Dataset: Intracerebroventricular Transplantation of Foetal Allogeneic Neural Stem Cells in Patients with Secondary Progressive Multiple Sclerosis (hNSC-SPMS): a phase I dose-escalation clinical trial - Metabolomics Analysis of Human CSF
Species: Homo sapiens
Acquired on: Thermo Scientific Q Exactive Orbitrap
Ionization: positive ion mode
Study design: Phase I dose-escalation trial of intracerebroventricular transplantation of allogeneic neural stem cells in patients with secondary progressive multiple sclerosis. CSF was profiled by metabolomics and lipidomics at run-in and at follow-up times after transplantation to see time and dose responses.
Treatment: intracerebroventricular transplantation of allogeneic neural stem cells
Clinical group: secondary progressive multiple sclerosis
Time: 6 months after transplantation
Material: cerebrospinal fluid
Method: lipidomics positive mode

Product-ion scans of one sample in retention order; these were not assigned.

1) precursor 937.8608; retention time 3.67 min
strong (>30%): 233.2850 890.8099 431.8824 313.1368 337.9293 77.0923 77.0187

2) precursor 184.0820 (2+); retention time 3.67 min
strong (>30%): 119.0194 137.0296 142.0351
medium (5-30%): 160.0459 179.0762 101.0090 161.0658 161.0414 133.6566 179.0524 124.0247 56.4170 161.5910 202.0309
weak (<5%): 60.6031 91.0273 190.0201 98.8433

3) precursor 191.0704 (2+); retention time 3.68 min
strong (>30%): 149.0234
medium (5-30%): 135.0807 167.0557
weak (<5%): 169.0347 107.0498 167.0340 121.0288 75.3547

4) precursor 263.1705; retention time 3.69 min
strong (>30%): 119.0191 161.0660 179.0759 137.0292 161.0410
medium (5-30%): 179.0515 191.9636 248.2032

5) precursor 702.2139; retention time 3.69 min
strong (>30%): 91.0582 552.4496 609.7847 267.0756 120.0981 126.9130 60.0371

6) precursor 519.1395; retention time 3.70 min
strong (>30%): 299.0627 452.6534 119.8426 174.0431 436.2727 91.0521 53.0137

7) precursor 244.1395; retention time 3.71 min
strong (>30%): 119.0192 161.0658 137.0296 179.0762 142.0349 160.0455
medium (5-30%): 161.0394 181.9875 78.9350 85.1194 101.0386

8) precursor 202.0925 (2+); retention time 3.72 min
strong (>30%): 160.0456 178.0558 142.0353
medium (5-30%): 119.0196 137.0286 73.1072 71.0509 121.9883 58.9523 78.9918 72.3538 69.8735

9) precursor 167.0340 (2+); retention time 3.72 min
strong (>30%): 149.0234
medium (5-30%): 169.0350
weak (<5%): 150.9512 180.3477 67.6350 75.9616 77.8843 59.9077

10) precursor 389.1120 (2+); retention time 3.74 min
strong (>30%): 147.7469 275.9503 101.8458 103.0911 97.7674 96.3085 178.7594 82.0993 103.2650 58.2068

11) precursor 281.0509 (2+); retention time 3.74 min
strong (>30%): 299.0619
medium (5-30%): 283.0298 123.8861 59.3920 87.9276 100.1351 74.6198 66.9949 52.5416 59.3955 59.8247

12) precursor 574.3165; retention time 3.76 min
strong (>30%): 243.8665 135.0815 96.9386 98.0501 96.9500 103.0296

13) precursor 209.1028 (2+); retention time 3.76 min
strong (>30%): 135.0805
medium (5-30%): 149.0235 167.0553 107.0495

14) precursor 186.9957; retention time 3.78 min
strong (>30%): 104.9928 163.9772 67.6104 142.3090 176.7415 145.2095
medium (5-30%): 77.1240 109.6054 112.9028

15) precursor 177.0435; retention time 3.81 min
strong (>30%): 107.9954 115.9066 62.6646 83.4938 106.9892 95.7544 81.6986 53.7829 51.7296 56.3434

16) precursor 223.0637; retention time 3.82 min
strong (>30%): 223.0634
medium (5-30%): 207.6560 134.1082 74.3697 62.5622 64.5672

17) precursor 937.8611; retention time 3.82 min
strong (>30%): 335.3314 764.5757 569.1659 171.0085 380.7991 204.7942

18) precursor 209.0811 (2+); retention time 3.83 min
strong (>30%): 135.0805
medium (5-30%): 149.0234 167.0554 107.0497

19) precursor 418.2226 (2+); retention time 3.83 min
strong (>30%): 191.1071 135.0804 209.1170 117.0550
medium (5-30%): 219.2042 381.6208 94.8000 147.7363 56.1789 108.7274 69.5933 68.2408

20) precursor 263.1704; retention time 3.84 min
strong (>30%): 161.0657 119.0191 179.0759 137.0298 161.0414
medium (5-30%): 179.0516 51.9223

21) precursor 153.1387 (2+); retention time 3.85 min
strong (>30%): 153.1387
weak (<5%): 124.0997 83.0609 85.0932 88.9829 157.8078 131.8069 86.3842 77.2494 52.6025 68.9087 68.4627 63.0657 56.8453

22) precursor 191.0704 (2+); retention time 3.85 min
strong (>30%): 149.0234 135.0807
medium (5-30%): 167.0553 107.0498
weak (<5%): 147.0806 121.0286 69.3508

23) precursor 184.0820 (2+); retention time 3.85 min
strong (>30%): 119.0192 137.0296 142.0349
medium (5-30%): 160.0450 101.0089 179.0765 114.8357 157.0832 64.4290 104.5485 120.9298 152.7032 87.4254 82.7759 52.3698 58.9614 62.0526

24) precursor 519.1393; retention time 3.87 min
strong (>30%): 167.0560 299.0646 121.1013 101.1106 386.3246 299.1961 139.8793 161.0906

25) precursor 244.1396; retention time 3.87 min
strong (>30%): 119.0191 161.0663 179.0766 137.0294 142.0353 160.0457
medium (5-30%): 227.0350 61.0719 53.0094 69.9462

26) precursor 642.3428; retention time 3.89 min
strong (>30%): 384.6536 300.8938 227.9951 184.1937

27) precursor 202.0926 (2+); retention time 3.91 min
strong (>30%): 160.0455 178.0561
medium (5-30%): 142.0352 119.0195 161.0405 159.9243 69.3204 64.2668 94.4988 61.4413 56.5714 72.0467 79.8873 52.9476

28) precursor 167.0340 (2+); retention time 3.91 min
strong (>30%): 149.0234
weak (<5%): 169.0337 86.3455 160.7985 68.5724 57.2691 84.7761 183.9754

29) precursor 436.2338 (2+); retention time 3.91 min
strong (>30%): 209.1172 135.0807
medium (5-30%): 117.0548
weak (<5%): 324.5713 220.7989 140.0375 89.8488 55.8820 123.7580

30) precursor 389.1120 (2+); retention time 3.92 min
strong (>30%): 107.3689 122.0920 156.7931 119.9696 237.4580 53.6261 59.7717 66.2320 52.7348 50.4750

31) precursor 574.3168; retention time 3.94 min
strong (>30%): 105.0583 568.5294 137.0729 156.0506 216.8199 85.0174

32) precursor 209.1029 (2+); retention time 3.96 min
strong (>30%): 135.0805
medium (5-30%): 149.0233 167.0554 107.0495

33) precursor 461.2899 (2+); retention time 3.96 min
strong (>30%): 209.1174 135.0804 136.5802 340.8830 153.1664 231.9649 210.5751
medium (5-30%): 66.1894 126.9160 161.2072 60.8145 52.8707 54.2941 147.6886 78.5456

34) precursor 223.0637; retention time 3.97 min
strong (>30%): 223.0641
medium (5-30%): 188.1225 181.1631 140.9288

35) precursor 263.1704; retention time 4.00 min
strong (>30%): 119.0192 161.0662 179.0765 137.0296 161.0418
medium (5-30%): 179.0516 258.0299

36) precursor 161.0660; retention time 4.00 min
strong (>30%): 64.0551 108.2800 112.6345 106.2832 53.5317 102.7730 116.8559 56.5289 59.2630 57.5670

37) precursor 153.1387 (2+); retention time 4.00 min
strong (>30%): 153.1387
weak (<5%): 124.0998 146.1473 71.8189 80.3760 97.8662 71.0834 54.7252

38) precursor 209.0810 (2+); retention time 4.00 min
strong (>30%): 135.0805
medium (5-30%): 149.0234 167.0555 107.0495

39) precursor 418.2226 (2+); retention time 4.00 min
strong (>30%): 191.1067 209.1169 135.0807 117.0550
medium (5-30%): 173.0963 154.6322 78.8854 72.7536

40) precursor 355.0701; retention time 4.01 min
strong (>30%): 91.0579 285.0095
medium (5-30%): 230.8958 300.8941 233.9368

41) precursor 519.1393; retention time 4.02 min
strong (>30%): 366.5316 157.7582 115.2310 103.7035 247.2370 263.2260 474.4070 65.5558 55.1409 57.1690

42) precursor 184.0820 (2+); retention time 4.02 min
strong (>30%): 119.0191 137.0298 142.0350
medium (5-30%): 160.0457 161.0661 179.0762 188.2273 100.1127 97.6959
weak (<5%): 82.6410

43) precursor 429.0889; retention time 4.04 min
strong (>30%): 91.0579 339.1709 211.9783 81.9899

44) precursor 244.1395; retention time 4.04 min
strong (>30%): 119.0189 161.0660 137.0297 142.0347 179.0765
medium (5-30%): 160.0456 225.8715 161.0413

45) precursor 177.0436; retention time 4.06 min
strong (>30%): 108.9104 157.1671 160.8732 52.0005 64.0897

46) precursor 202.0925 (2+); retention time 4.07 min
strong (>30%): 160.0455 178.0558
medium (5-30%): 142.0348 102.0918 210.1474 119.0191 177.3384 62.0529 72.0757

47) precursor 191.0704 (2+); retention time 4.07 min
strong (>30%): 149.0234 135.0805
medium (5-30%): 167.0553 107.0503
weak (<5%): 167.0338 169.0348 118.8595 143.8483 209.2332 66.8993 182.7863 54.0988

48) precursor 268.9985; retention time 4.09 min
strong (>30%): 104.9926
medium (5-30%): 92.1609 186.9942 100.5898 93.9913 105.3295 53.2986 58.2757

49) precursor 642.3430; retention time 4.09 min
strong (>30%): 312.0867 151.9242 325.1937 64.9849

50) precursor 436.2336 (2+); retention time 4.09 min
strong (>30%): 209.1172 135.0807
medium (5-30%): 117.0552
weak (<5%): 272.6319 276.5738 394.5446 64.5200 83.9321 169.8352 67.8035 152.2049 237.7673 305.7388 59.6373 54.5245 59.5061 61.1075 57.1653

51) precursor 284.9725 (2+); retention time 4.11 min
strong (>30%): 225.0427 261.0310 128.4750
medium (5-30%): 148.2334 59.3551 65.5570 51.9488

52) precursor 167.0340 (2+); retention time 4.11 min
strong (>30%): 149.0234
weak (<5%): 169.0345 103.0791 89.2971 63.6414 54.9676 50.6528 50.4988

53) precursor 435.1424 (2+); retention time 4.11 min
strong (>30%): 396.5175 79.2280 198.4073 92.3274 91.0915 91.8541 187.8486 79.2582

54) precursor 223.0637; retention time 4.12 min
strong (>30%): 223.0634
medium (5-30%): 148.2844 85.7346 74.8279 58.1575 75.0225 173.7406 80.6052 62.0029 56.5010

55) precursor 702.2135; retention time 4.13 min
strong (>30%): 341.8580 294.0982 311.8905 161.8684 157.0886 82.9341 243.1557 95.9849 50.0377

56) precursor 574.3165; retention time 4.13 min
strong (>30%): 333.8102 474.7104 436.1314 186.7855 103.9391 163.2114

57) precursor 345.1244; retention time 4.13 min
strong (>30%): 261.0303 285.2987
medium (5-30%): 168.8593 218.9237

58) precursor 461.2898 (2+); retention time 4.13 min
strong (>30%): 209.1177 135.0804 395.2031 95.9165 177.0400 262.0075
medium (5-30%): 168.7344 69.0500

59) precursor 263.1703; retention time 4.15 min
strong (>30%): 161.0658 119.0191 179.0759 137.0292
medium (5-30%): 161.0418 179.0530 101.0091 161.0293 203.1124 172.9632

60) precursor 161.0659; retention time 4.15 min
strong (>30%): 140.3201 95.6703 87.5162 58.6774 82.1711 56.6425
